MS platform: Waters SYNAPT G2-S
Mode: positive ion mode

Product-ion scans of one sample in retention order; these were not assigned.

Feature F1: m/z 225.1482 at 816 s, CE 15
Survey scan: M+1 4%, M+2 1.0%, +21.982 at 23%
225.146:999 167.920:558 133.101:546 210.123:511 195.103:476 101.949:325 180.950:302 208.141:279 149.060:244 177.088:231 140.045:221 168.923:197 188.115:197 109.065:193 128.893:186 168.871:186 121.917:174 153.053:163 167.068:163 171.876:163

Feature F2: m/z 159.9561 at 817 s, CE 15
107.050:999 151.025:599 100.023:571

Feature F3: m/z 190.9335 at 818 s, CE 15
150.909:999 174.082:970 171.832:876 135.046:852 110.968:558 152.072:558 107.961:529 150.917:470 131.043:441

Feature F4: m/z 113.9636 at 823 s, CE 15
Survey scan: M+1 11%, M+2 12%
109.785:999 107.413:741

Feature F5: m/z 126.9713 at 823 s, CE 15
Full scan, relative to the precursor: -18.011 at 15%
116.743:999

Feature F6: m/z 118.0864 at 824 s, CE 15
118.088:999 118.084:867

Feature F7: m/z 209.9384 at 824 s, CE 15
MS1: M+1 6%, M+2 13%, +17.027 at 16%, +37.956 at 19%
120.953:999 114.971:973 107.052:743 185.104:717 173.027:692 135.079:666 136.051:640 183.068:614 129.901:563 150.914:563 101.853:512 189.869:512 149.907:509 147.092:503 182.891:426 121.062:410 100.933:384 125.985:384 143.856:384 168.922:384

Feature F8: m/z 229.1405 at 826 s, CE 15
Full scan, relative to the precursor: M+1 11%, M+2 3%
132.904:999 150.915:400 196.801:214 180.819:192 130.910:183 168.925:168 186.970:146 173.932:138 191.943:133 181.975:127 194.979:118 112.956:115 196.015:115 147.998:99 192.945:99 211.751:96 103.006:93 218.227:90 153.051:87 131.904:84 180.047:78 226.950:78 128.872:74 157.858:74 134.895:68 223.823:68 177.198:65 130.075:65 149.909:59 153.940:59 195.228:59 179.028:58 134.943:56 148.952:56 194.021:56 224.238:53

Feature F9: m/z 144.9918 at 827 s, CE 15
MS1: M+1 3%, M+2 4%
102.045:999 133.083:999

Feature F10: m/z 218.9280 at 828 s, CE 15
132.902:999 142.928:850 116.947:701 107.088:671 202.915:597 115.967:537 114.971:507 138.956:477 149.972:418 141.006:415 176.984:403 188.861:373 137.977:358 162.101:358 130.981:343 119.050:313 132.053:313 202.085:295 150.093:283 169.935:283 137.872:268 175.032:253 116.012:239 118.985:239 159.961:239 198.894:239 116.056:224 119.083:224 128.869:224 177.031:224

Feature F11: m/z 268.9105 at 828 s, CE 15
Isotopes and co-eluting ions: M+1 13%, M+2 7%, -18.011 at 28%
166.934:999 149.906:896 132.907:790 152.013:568 150.917:444 128.914:384 168.926:304 201.849:288 169.909:248 162.065:240 183.959:224 189.090:216 264.798:208 133.914:207 157.889:184 170.866:184 166.929:181 158.922:174 134.897:168 189.891:168 168.916:160 203.059:160 152.903:152 264.805:152 133.066:144 135.869:144 156.890:144 140.878:136 140.914:128 130.910:120 148.923:120 191.942:120 192.915:120 183.996:112

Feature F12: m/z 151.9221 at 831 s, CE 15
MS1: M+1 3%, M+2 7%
114.967:999 113.964:960 103.275:605

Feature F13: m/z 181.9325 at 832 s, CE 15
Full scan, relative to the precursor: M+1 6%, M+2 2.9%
124.074:999 155.136:999 154.086:801 119.085:682 113.964:634 115.059:512 132.903:390 100.955:366 142.029:366

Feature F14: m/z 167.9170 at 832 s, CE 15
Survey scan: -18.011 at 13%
154.063:999 126.971:959 152.059:759 112.958:679

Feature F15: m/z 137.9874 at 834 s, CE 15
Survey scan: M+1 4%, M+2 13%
104.199:999 133.385:742 100.960:713 107.435:713 132.132:685 130.559:684 131.412:682 101.605:656 133.373:647 115.230:628 120.823:571 110.829:542 125.747:542

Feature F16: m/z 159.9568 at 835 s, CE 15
115.302:999 117.937:369 140.313:261

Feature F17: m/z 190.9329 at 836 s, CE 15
135.044:999 104.957:632 113.952:512 129.934:512 132.907:479 107.051:410 130.974:384

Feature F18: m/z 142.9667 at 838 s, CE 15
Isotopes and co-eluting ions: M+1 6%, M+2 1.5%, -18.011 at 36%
103.957:999 102.012:888 102.930:777 102.953:777

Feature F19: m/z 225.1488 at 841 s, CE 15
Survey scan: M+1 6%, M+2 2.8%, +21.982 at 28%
149.909:999 225.152:502 177.091:476 167.918:386 150.913:370 123.083:301 122.970:275 132.904:264 192.909:243 179.912:238 168.067:180 168.915:178 143.161:159 187.010:148 190.934:148 187.925:137 178.977:132 210.128:122 163.124:120 122.069:111 153.054:100 151.011:99 185.991:95 188.862:95 149.102:88 197.094:85 138.891:79 142.990:79 148.918:79 171.858:79 195.099:79

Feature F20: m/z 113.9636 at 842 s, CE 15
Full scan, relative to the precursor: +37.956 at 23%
100.064:999 100.336:560 104.888:512 105.169:414

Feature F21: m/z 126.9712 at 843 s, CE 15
115.495:999

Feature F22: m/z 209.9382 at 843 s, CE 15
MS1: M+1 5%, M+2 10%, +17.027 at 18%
132.905:999 130.979:748 167.915:707 150.918:500 134.902:481 191.932:471 120.955:374 106.955:360 171.904:360 123.005:319 151.097:319 150.902:291 128.964:263 168.062:250 170.074:248 131.963:236 192.870:236 160.040:222 156.851:208 187.877:208 134.898:198 150.912:179

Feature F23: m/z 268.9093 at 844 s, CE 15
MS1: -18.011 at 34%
132.905:999 149.907:787 150.914:509 166.933:423 167.918:331 190.056:289 141.971:214 185.926:204 214.896:198 148.918:197 190.868:188 210.918:155 165.952:150 132.900:144 169.918:129 192.911:123 180.846:118 200.770:118 151.912:106 138.869:102 167.934:102 169.904:102 210.882:102 194.898:96 193.037:91 264.794:91 155.857:90 211.796:90 151.898:86 246.902:86 132.927:85 133.904:84 152.907:80 163.046:80 163.077:80 212.880:80

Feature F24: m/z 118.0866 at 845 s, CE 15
118.087:999

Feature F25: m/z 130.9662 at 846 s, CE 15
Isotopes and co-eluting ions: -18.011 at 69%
112.972:999 117.153:888 100.908:833 127.901:721

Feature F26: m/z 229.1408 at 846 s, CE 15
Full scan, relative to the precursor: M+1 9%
132.903:999 150.914:445 168.925:246 173.103:232 152.898:213 109.971:194 168.919:191 201.886:170 225.763:170 144.868:141 133.980:137 172.862:137 229.140:137 134.895:128 192.884:123 145.975:118 166.929:109 166.933:104 130.897:99 163.067:99 202.766:99 133.902:95 130.927:90 114.958:85 142.930:85 116.068:71 130.909:71 142.078:71 151.881:71 169.926:71 209.871:66

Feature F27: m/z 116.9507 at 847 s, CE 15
116.106:999

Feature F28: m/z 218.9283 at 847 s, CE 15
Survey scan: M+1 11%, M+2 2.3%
132.904:999 114.960:812 144.923:687 189.124:687 127.960:624 128.061:621 134.901:562 159.957:562 117.955:500 174.100:500 130.971:494 136.932:468 209.254:468 133.910:437 141.960:437 150.063:437

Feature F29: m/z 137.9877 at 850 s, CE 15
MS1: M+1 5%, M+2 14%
101.991:999 134.897:569 114.972:264 131.860:194

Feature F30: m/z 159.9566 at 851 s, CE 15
133.076:999 110.935:892 103.105:849 127.165:844 105.073:820 133.066:749 108.110:556
